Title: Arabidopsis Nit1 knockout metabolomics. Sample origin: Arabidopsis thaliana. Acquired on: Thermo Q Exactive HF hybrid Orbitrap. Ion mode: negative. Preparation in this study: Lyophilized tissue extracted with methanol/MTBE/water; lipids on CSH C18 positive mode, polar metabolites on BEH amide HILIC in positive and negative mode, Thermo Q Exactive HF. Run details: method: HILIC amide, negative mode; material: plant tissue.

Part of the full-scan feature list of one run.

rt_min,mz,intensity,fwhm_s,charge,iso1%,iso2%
6.63,209.9338,2.9e5,2,-,-,-
6.63,174.9462,2.8e5,2,-,-,-
6.63,158.0450,2.8e5,7,-,-,-
6.63,188.0922,2.5e5,3,-,-,-
6.63,132.9452,2.3e5,3,-,-,-
6.63,92.9268,3.8e6,3,-,-,-
6.63,731.1973,6.7e5,2,1,37,30
6.63,233.0963,4.6e5,2,-,-,-
6.63,288.9083,3.0e5,3,-,-,-
6.63,349.1867,2.2e5,3,-,-,-
6.63,144.8687,2.1e5,3,-,-,-
6.64,94.9238,2.7e6,3,-,-,-
6.64,182.0313,1.1e6,4,-,-,-
6.64,535.1463,8.5e5,3,1,22,-
6.64,70.9448,7.0e5,4,-,-,-
6.64,245.0068,5.9e5,4,-,-,-
6.64,96.9209,4.8e5,4,-,-,-
6.64,192.0225,3.1e5,5,-,-,-
6.64,321.0618,2.8e5,4,-,-,-
6.65,92.9268,3.8e6,2,-,-,-
6.65,89.0232,1.7e6,2,-,-,-
6.65,85.0282,1.6e6,2,-,-,-
6.65,117.0182,1.5e6,3,-,-,-
6.65,343.0673,1.5e6,3,1,14,-
6.65,108.9008,1.4e6,1,-,-,-
6.65,110.8978,1.0e6,4,-,-,-
6.65,221.0301,1.0e6,3,-,-,-
6.65,155.8647,8.1e5,8,-,-,-
6.65,158.8459,6.3e5,2,-,-,-
6.65,176.0744,5.9e5,2,-,-,-
6.65,183.0292,3.4e5,2,-,-,-
6.65,116.9274,2.9e5,7,-,-,-
6.65,152.8828,2.7e5,3,-,-,-
6.65,109.0283,2.6e5,2,-,-,-
6.65,166.8323,2.4e5,7,-,-,-
6.65,231.0639,2.4e5,2,-,-,-
6.66,153.8676,1.2e6,9,-,-,-
6.66,259.8162,1.0e6,4,1,9,12
6.66,149.0446,5.0e5,3,-,-,-
6.66,775.1884,3.0e5,2,-,-,-
6.66,258.8192,2.3e5,4,-,-,-
6.66,257.8193,3.0e6,4,-,-,-
6.66,151.0603,7.7e5,3,-,-,-
6.66,207.8364,7.4e5,3,-,-,-
6.66,531.0998,6.1e5,3,1,28,-
6.66,119.9459,4.6e5,2,-,-,-
6.66,144.0292,3.0e5,6,-,-,-
6.66,341.0883,2.3e5,2,-,-,-
6.66,297.8693,2.2e5,3,-,-,-
6.67,72.9918,3.2e6,4,-,-,-
6.67,321.0385,1.8e6,2,1,13,33
6.67,201.8016,1.3e6,6,-,-,-
6.67,419.1101,8.6e5,2,1,26,-
6.67,208.0645,6.7e5,3,1,14,-
6.67,193.8150,6.2e5,4,-,-,-
6.67,231.9315,5.6e5,3,-,-,-
6.67,513.0891,5.1e5,3,-,-,-
6.67,181.8368,4.8e5,2,-,-,-
6.67,459.0786,4.8e5,3,1,21,-
6.67,197.0661,4.3e5,3,-,-,-
6.67,179.8397,4.2e5,2,-,-,-
6.67,146.9650,3.1e5,3,-,-,-
6.67,172.8417,2.3e5,3,-,-,-
6.67,125.8720,2.3e5,4,-,-,-
6.68,477.0891,3.8e6,3,1,19,5
6.68,348.0575,3.6e6,2,1,15,3
6.68,625.1423,7.7e5,2,1,34,-
6.68,445.9036,6.3e5,2,1,16,95
6.68,108.0206,5.9e5,2,-,-,-
6.68,71.2651,5.7e5,3,-,-,-
6.68,343.0204,4.2e5,2,-,-,-
6.68,317.1242,4.1e5,3,1,14,-
6.68,494.1344,4.1e5,2,-,-,-
6.68,384.9873,3.0e5,2,-,-,-
6.68,71.2663,2.9e5,3,-,-,-
6.68,152.0106,2.6e5,3,-,-,-
6.68,449.8973,2.1e5,2,-,-,-
6.69,370.0395,4.8e5,3,1,16,-
6.69,187.8604,3.6e5,3,-,-,-
6.69,189.8574,2.3e5,3,-,-,-
6.70,91.0024,1.9e6,9,-,-,-
6.70,358.9945,6.2e5,2,1,14,33
6.70,609.0874,3.4e5,2,-,-,-
6.70,386.0133,7.5e5,2,1,18,-
6.70,135.9198,4.4e5,1,-,-,-
6.71,133.0496,1.6e6,2,1,5,-
6.71,162.9391,5.3e5,2,-,-,-
6.72,219.0143,8.2e5,3,1,7,-
6.72,145.9487,6.6e5,2,-,-,-
6.72,369.0231,6.5e5,2,1,15,8
6.72,118.9296,4.6e5,2,-,-,-
6.72,286.8536,2.8e5,2,-,-,-
6.72,463.0492,2.7e5,2,1,23,-
6.72,112.9845,2.5e5,8,-,-,-
6.72,370.8150,2.3e5,1,-,-,-
6.75,203.0821,6.7e5,2,1,13,-
6.75,233.0777,5.8e5,2,1,8,-
6.75,287.0441,3.6e5,2,-,-,-
6.75,143.0452,3.2e5,2,-,-,-
6.76,248.0330,1.9e6,2,1,10,8
6.78,739.2108,5.3e5,2,1,35,-
6.78,378.2037,4.0e5,3,1,22,-
6.80,128.9491,2.7e5,2,-,-,-
6.81,128.9523,8.3e5,3,-,-,-
6.81,128.9302,7.6e5,6,-,-,-
6.83,339.1087,3.6e5,3,1,25,-
6.83,377.0645,2.7e5,3,-,-,-
6.84,128.9525,1.1e6,5,-,-,-
6.84,129.9618,3.2e6,2,-,-,-
6.84,128.9846,1.2e6,4,-,-,-
6.87,716.6907,9.6e5,6,1,13,64
6.87,800.6523,4.9e5,6,1,26,78
6.87,384.8395,4.5e5,6,-,-,-
6.87,884.6139,2.5e5,6,1,30,-
6.87,632.7288,2.1e6,6,1,9,48
6.87,300.8779,4.2e5,6,-,-,-
6.87,468.8012,3.9e5,6,-,-,-
6.87,74.2202,3.4e5,6,-,-,-
6.87,636.7253,2.7e5,6,-,-,-
6.87,129.3617,2.6e5,4,-,-,-
6.87,128.5563,2.5e5,5,-,-,-
6.87,127.1872,2.3e5,2,-,-,-
6.89,552.7635,4.4e5,6,-,-,-
6.89,562.0499,2.4e5,3,-,-,-
6.89,478.0885,4.1e5,3,1,21,-
6.89,130.0861,3.6e5,5,-,-,-
6.89,131.9599,3.5e5,8,-,-,-
6.90,128.9330,9.8e5,3,-,-,-
6.90,130.7655,2.3e5,8,-,-,-
6.93,61.9870,1.2e6,2,-,-,-
6.94,204.0298,3.3e5,2,1,12,-
6.94,505.1358,2.3e5,3,1,27,-
6.94,129.0181,2.2e5,2,-,-,-
6.97,220.0468,1.2e6,3,1,7,10
6.98,61.9870,1.9e6,3,-,-,-
7.00,91.0024,1.7e6,31,-,-,-
7.01,101.0232,3.3e5,4,-,-,-
7.03,61.9870,3.0e6,6,-,-,-
7.04,101.0232,5.4e5,2,-,-,-
7.04,129.0182,4.7e5,6,-,-,-
7.04,277.1195,3.3e5,4,1,16,-
7.06,89.0232,6.5e5,5,-,-,-
7.06,214.0484,3.3e5,2,1,9,8
7.07,266.0884,2.2e6,6,1,10,2
7.07,119.0338,1.6e6,6,1,4,-
7.07,130.0862,1.3e6,3,1,6,-
7.07,220.0823,1.2e6,6,1,9,1
7.07,219.0143,1.2e6,12,1,9,-
7.07,145.9487,9.6e5,8,1,2,7
7.07,101.0232,7.4e5,4,-,-,-
7.07,351.1775,5.1e5,3,1,15,4
7.07,100.0392,2.3e5,6,-,-,-
7.07,313.8728,2.2e5,14,1,6,23
7.08,166.0362,2.8e5,3,1,5,-
7.09,129.9747,2.5e5,3,-,-,-
7.11,130.9566,2.7e5,10,-,-,-
7.12,128.9585,3.5e6,6,-,-,-
7.12,142.9976,2.2e6,19,1,5,1
7.12,145.9487,9.2e5,8,-,-,-
7.12,330.1197,6.0e5,4,1,15,3
7.12,99.0076,5.5e5,8,-,-,-
7.12,100.9324,3.7e5,7,-,-,-
7.12,71.0125,2.8e5,4,-,-,-
7.12,111.0076,2.5e5,2,-,-,-
7.13,189.0399,6.8e5,3,1,7,-
7.14,341.1091,3.1e5,4,1,13,-
7.16,111.0076,2.3e5,2,-,-,-
7.16,138.0186,1.3e6,3,1,7,-
7.16,162.9390,1.2e6,19,-,-,-
7.16,238.9711,3.7e5,3,1,8,6
7.16,221.9808,3.1e5,3,1,8,7
7.16,94.0286,3.0e5,3,-,-,-
7.16,324.0728,2.9e5,3,-,-,-
7.16,222.9970,2.6e5,3,1,8,-
7.17,340.1264,3.2e5,2,1,13,-
7.18,269.0881,5.3e5,3,1,11,-
7.19,321.0652,1.3e6,3,1,14,5
7.19,129.9747,5.3e5,6,-,-,-
7.21,111.0076,2.5e5,6,1,8,-
7.21,329.0881,2.3e5,4,1,16,-
7.22,99.0075,5.7e5,12,-,-,-
7.23,129.9747,7.2e5,2,-,-,-
7.23,464.0727,6.5e5,2,1,18,13
7.24,101.0232,5.7e5,3,-,-,-
7.24,75.0075,4.7e5,15,1,2,-
7.24,280.9085,2.2e5,22,-,-,-
7.25,283.0688,2.2e5,2,-,-,-
7.26,78.9845,2.2e5,2,-,-,-
7.28,259.0494,1.8e6,3,1,7,5
7.28,155.0089,1.0e6,3,1,6,1
7.28,78.9846,8.8e5,2,-,-,-
7.28,111.0188,6.3e5,3,1,5,-
7.28,71.0126,4.8e5,3,-,-,-
7.28,148.0427,4.6e5,2,-,-,-
7.28,253.0024,2.7e5,3,1,5,-
7.28,271.0132,2.3e5,3,-,-,-
7.29,209.0088,1.1e6,3,1,11,-
7.30,328.1074,1.3e6,3,1,13,4
7.30,239.0196,3.1e5,2,-,-,-
7.31,160.0606,2.1e6,2,1,8,-
7.31,340.1250,3.4e5,2,1,13,-
7.33,100.9325,7.2e5,3,-,-,-
7.34,299.0846,4.7e5,2,-,-,-
7.34,236.0887,3.3e5,2,-,-,-
7.34,85.0282,2.2e5,9,-,-,-
7.35,385.1144,6.0e5,3,1,18,-
7.36,101.0232,9.7e5,3,-,-,-
7.37,133.0495,3.1e6,16,-,-,-
7.37,128.9585,1.7e6,12,-,-,-
7.37,131.0339,4.9e5,9,-,-,-
7.37,255.0722,4.8e5,14,1,10,-
7.37,158.0450,4.5e5,25,-,-,-
7.37,145.9487,3.6e5,10,-,-,-
7.37,147.0653,2.7e5,21,-,-,-
7.37,256.0594,2.5e5,22,-,-,-
7.38,157.0610,2.9e5,3,-,-,-
7.39,71.0125,1.6e6,7,-,-,-
7.39,101.0232,1.1e6,2,1,5,-
7.39,315.0725,8.2e5,3,1,13,-
7.40,119.0338,1.2e6,7,-,-,-
7.40,129.9747,1.1e6,8,-,-,-
7.40,233.0302,5.4e5,3,1,11,-
7.40,87.0077,3.2e5,4,-,-,-
7.41,217.0295,3.2e6,11,1,5,-
7.41,244.0559,2.4e5,11,-,-,-
7.42,71.0126,1.2e6,4,-,-,-
7.42,223.0245,3.9e5,5,1,12,-
7.43,112.9852,2.2e6,2,-,-,-
7.43,133.0496,3.2e6,6,-,-,-
7.43,101.0232,1.2e6,7,-,-,-
7.43,143.0340,1.1e6,11,-,-,-
7.43,243.0551,9.0e5,10,-,-,-
7.43,129.0182,8.8e5,24,-,-,-
7.43,216.0358,6.4e5,10,1,3,-
7.43,87.0075,6.0e5,17,-,-,-
7.44,113.0233,1.8e6,11,-,-,-
7.44,161.0447,1.6e6,12,-,-,-
7.44,225.0614,1.6e6,11,-,-,-
7.44,100.9324,9.4e5,8,-,-,-
7.44,102.9556,2.3e5,13,-,-,-
7.45,258.9953,2.6e5,3,-,-,-
7.46,373.1178,3.2e5,4,-,-,-
7.46,172.0608,2.9e5,2,-,-,-
7.46,340.1252,2.4e5,3,-,-,-
7.46,264.9346,2.1e5,13,-,-,-
7.46,75.0075,2.5e5,8,-,-,-
7.46,180.9723,2.3e5,9,-,-,-
7.47,89.0232,3.7e6,3,-,-,-
7.48,129.9747,1.2e6,6,-,-,-
7.49,313.1144,1.1e6,12,1,13,-
7.49,193.0534,8.5e5,8,-,-,-
7.49,330.1044,4.0e5,3,1,11,-
7.49,119.9459,2.6e5,14,-,-,-
7.50,283.0785,1.3e6,24,1,8,-
7.50,299.0774,6.7e5,4,1,15,-
7.50,358.0995,4.9e5,2,1,13,-
7.50,208.9855,4.4e5,15,-,-,-
7.50,111.0076,3.0e5,12,-,-,-
7.52,100.9324,1.0e6,7,-,-,-
7.52,133.0131,2.4e5,2,-,-,-
7.53,226.9962,3.1e6,3,1,6,31
7.53,175.0603,8.3e5,4,1,9,-
7.53,223.0245,7.0e5,2,1,11,-
7.53,518.0447,6.5e5,3,1,17,12
7.53,207.0295,4.3e5,11,-,-,-
7.53,534.0188,4.2e5,3,-,-,-
7.53,231.9315,3.9e5,2,-,-,-
7.53,362.0733,3.4e5,2,-,-,-
7.53,197.0087,3.2e5,3,-,-,-
7.53,144.9225,2.6e5,22,-,-,-
7.53,535.0368,2.5e5,3,1,19,-
7.53,115.9196,2.3e5,14,-,-,-
7.53,303.0360,2.2e5,2,-,-,-
7.53,88.9868,2.1e5,6,-,-,-
7.54,236.0047,1.9e6,10,1,6,-
7.54,363.1162,4.9e5,2,-,-,-
7.54,272.0626,2.3e6,2,1,9,-
7.54,245.0434,4.4e5,2,-,-,-
7.54,359.0986,3.4e5,2,-,-,-
7.55,100.9324,8.9e5,5,-,-,-
7.56,260.0025,4.9e5,2,-,-,-
7.57,129.0182,3.2e6,3,-,-,-
7.57,101.0232,2.0e6,3,-,-,-
7.57,351.0572,1.7e6,2,-,-,-
7.57,175.0111,5.5e5,2,-,-,-
7.57,172.0245,5.2e5,2,-,-,-
7.57,309.0466,4.5e5,1,-,-,-
7.57,325.0777,3.8e5,3,-,-,-
7.57,355.0886,3.3e5,2,-,-,-
7.57,216.0509,3.2e5,2,-,-,-
7.57,249.0616,3.1e5,13,-,-,-
7.57,326.0602,2.1e5,2,-,-,-
7.58,105.0181,2.4e6,2,-,-,-
7.58,71.0125,1.4e6,2,-,-,-
7.58,357.0830,6.8e5,2,-,-,-
7.58,320.0625,6.4e5,2,-,-,-
7.58,302.0521,5.1e5,2,-,-,-
7.58,295.0672,2.9e5,2,-,-,-
7.58,174.3885,2.6e5,2,-,-,-
7.59,296.1352,3.6e5,2,-,-,-
7.60,113.0232,3.7e6,2,1,6,-
7.60,161.0447,2.4e6,6,1,7,-
7.60,181.0711,2.0e6,2,-,-,-
7.60,209.0663,1.9e6,2,-,-,-
7.60,143.0340,1.8e6,2,-,-,-
7.60,99.0075,1.7e6,3,-,-,-
7.60,343.1247,1.7e6,2,1,15,-
7.60,219.0143,1.2e6,3,-,-,-
7.60,297.1192,1.2e6,2,-,-,-
7.60,248.9605,8.4e5,3,-,-,-
7.60,131.0339,8.2e5,4,-,-,-
7.60,180.9723,6.8e5,3,-,-,-
7.60,116.0705,5.6e5,8,-,-,-
7.60,196.0222,4.8e5,2,-,-,-
7.60,316.9480,4.2e5,3,-,-,-
7.60,190.0353,3.1e5,2,-,-,-
7.60,391.1225,3.0e5,3,-,-,-
7.60,83.0126,2.8e5,3,-,-,-
7.60,340.9482,2.6e5,4,-,-,-
7.60,237.0250,2.4e5,2,-,-,-
7.60,217.0339,2.2e5,2,-,-,-
7.60,227.0772,2.2e5,2,-,-,-
7.61,504.0293,2.9e6,3,1,17,10
7.61,243.0122,1.3e6,4,-,-,-
7.61,174.0163,1.1e6,3,-,-,-
7.61,203.0192,8.2e5,3,-,-,-
7.61,309.1127,7.7e5,4,1,15,-
7.61,490.0133,2.9e5,3,-,-,-
7.61,332.9819,2.2e5,5,-,-,-
7.61,95.0126,2.1e5,3,-,-,-
7.61,101.0231,3.1e6,1,-,-,-
7.61,308.0990,2.1e6,2,1,16,-
7.61,133.0656,1.5e6,5,-,-,-
7.61,146.0448,9.1e5,4,-,-,-
7.61,320.0625,5.8e5,2,-,-,-
7.61,285.0829,5.8e5,2,-,-,-
7.61,109.0102,4.6e5,4,-,-,-
7.61,223.0281,4.1e5,4,-,-,-
7.61,313.1305,4.0e5,2,-,-,-
7.61,160.0608,3.9e5,3,-,-,-
7.61,338.1094,3.8e5,2,-,-,-
7.61,272.9608,3.8e5,3,-,-,-
7.61,302.0519,3.2e5,2,-,-,-
7.61,174.3897,3.1e5,5,-,-,-
7.61,175.6616,3.1e5,8,-,-,-
7.61,238.0697,2.9e5,3,-,-,-
7.61,109.0125,2.4e5,4,-,-,-
7.62,182.9904,3.2e6,5,-,-,-
7.62,325.0567,3.0e6,3,1,11,-
7.62,357.0830,2.0e6,3,-,-,-
7.62,289.0203,1.0e6,2,-,-,-
7.62,209.0445,8.2e5,3,-,-,-
7.62,339.0934,7.7e5,3,-,-,-
7.62,216.0510,7.1e5,3,-,-,-
7.62,207.0505,6.0e5,4,-,-,-
7.62,250.9786,5.0e5,4,-,-,-
7.62,254.0154,4.9e5,3,-,-,-
7.62,572.0167,4.5e5,4,-,-,-
7.62,574.0351,2.8e5,4,-,-,-
7.62,440.0328,2.2e5,3,-,-,-
7.62,147.0654,2.2e5,7,-,-,-
7.63,87.0074,3.6e6,2,-,-,-
7.63,116.0058,2.8e6,2,-,-,-
7.63,295.0672,1.7e6,4,-,-,-
7.63,325.0778,1.0e6,5,-,-,-
7.63,383.0986,6.4e5,4,-,-,-
7.63,244.0461,4.2e5,3,-,-,-
7.63,307.0310,3.3e5,2,-,-,-
7.63,85.0282,3.3e6,2,1,4,-
7.63,111.0076,2.8e6,3,-,-,-
7.63,241.0717,3.3e5,2,-,-,-
7.64,188.0558,1.8e6,3,-,-,-
7.64,499.1674,1.1e6,4,-,-,-
7.64,167.0201,9.2e5,5,-,-,-
7.64,361.0674,7.3e5,4,2,42,-
7.64,362.0729,3.5e5,3,-,-,-
7.64,178.0314,3.5e5,3,-,-,-
7.64,358.0866,3.4e5,3,-,-,-
7.64,289.0932,3.0e5,3,-,-,-
7.64,100.0392,2.8e5,3,-,-,-
7.64,515.1046,2.3e5,2,-,-,-
7.64,161.0082,2.1e5,2,-,-,-
7.65,175.0653,3.1e6,3,1,5,-
7.65,147.0289,3.1e6,5,-,-,-
7.65,172.0245,2.3e6,3,-,-,-
7.65,414.0682,1.9e6,3,1,17,-
7.65,174.9840,1.7e6,3,-,-,-
7.65,142.0499,1.6e6,3,-,-,-
7.65,355.0886,1.6e6,4,1,7,-
7.65,305.0451,1.6e6,4,-,-,-
7.65,392.1203,1.4e6,3,-,-,-
7.65,174.9790,1.2e6,3,-,-,-
7.65,175.0356,1.1e6,5,-,-,-
7.65,321.0465,1.0e6,2,-,-,-
7.65,189.0763,9.3e5,4,-,-,-
7.65,158.0815,8.3e5,3,-,-,-
7.65,501.0889,7.8e5,3,-,-,-
7.65,367.0523,5.0e5,3,-,-,-
7.65,216.0874,4.9e5,3,-,-,-
7.65,177.8860,4.7e5,3,-,-,-
